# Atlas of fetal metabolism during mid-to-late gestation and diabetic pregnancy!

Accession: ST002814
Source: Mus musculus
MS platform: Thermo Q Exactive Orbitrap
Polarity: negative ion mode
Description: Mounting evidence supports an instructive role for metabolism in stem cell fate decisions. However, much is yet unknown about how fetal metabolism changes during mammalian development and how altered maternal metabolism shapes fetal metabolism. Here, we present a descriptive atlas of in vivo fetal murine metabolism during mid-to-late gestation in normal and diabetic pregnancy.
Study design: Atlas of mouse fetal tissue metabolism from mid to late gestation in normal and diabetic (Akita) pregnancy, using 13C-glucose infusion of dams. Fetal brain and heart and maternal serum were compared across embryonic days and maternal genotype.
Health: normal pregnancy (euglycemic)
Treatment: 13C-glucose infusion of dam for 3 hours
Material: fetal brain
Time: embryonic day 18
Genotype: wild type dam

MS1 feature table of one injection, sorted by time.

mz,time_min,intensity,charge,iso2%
173.0797,2.04,8.0e4,-,-
222.0241,2.04,7.2e4,-,-
227.1378,2.04,5.9e4,-,-
233.1008,2.04,5.4e4,-,-
215.0904,2.04,5.0e4,-,-
201.0746,2.04,4.6e4,-,-
216.1218,2.04,4.4e4,-,-
244.1168,2.04,3.4e4,-,-
243.0851,2.04,3.2e4,-,-
203.0905,2.04,2.4e4,-,-
188.0906,2.09,1.8e5,1,-
116.9264,2.09,1.7e5,-,-
113.0223,2.09,1.4e5,-,-
140.0695,2.09,8.6e4,-,-
102.0621,2.09,5.5e4,-,-
249.0860,2.09,4.7e4,-,-
310.1271,2.09,4.2e4,-,-
253.0842,2.09,3.5e4,-,-
242.1014,2.09,3.0e4,-,-
166.0443,2.09,2.6e4,-,-
115.0380,2.15,2.0e5,-,-
158.0800,2.15,8.2e4,-,-
182.9783,2.15,4.7e4,-,-
139.0048,2.15,4.6e4,-,-
164.0331,2.15,1.8e4,-,-
178.0487,2.20,1.7e5,-,-
237.0893,2.20,1.2e5,-,-
179.0093,2.20,1.1e5,-,-
118.0488,2.20,6.7e4,-,-
242.0051,2.20,4.1e4,-,-
125.9998,2.20,2.8e4,-,-
234.0784,2.20,1.7e4,-,-
94.9893,2.20,1.7e4,-,-
182.9533,2.25,1.1e5,-,-
188.0328,2.25,3.5e4,-,-
127.0127,2.25,1.2e4,-,-
231.1329,2.30,3.8e4,-,-
166.0750,2.30,3.3e4,-,-
206.1375,2.30,2.0e4,-,-
215.0651,2.30,1.4e4,-,-
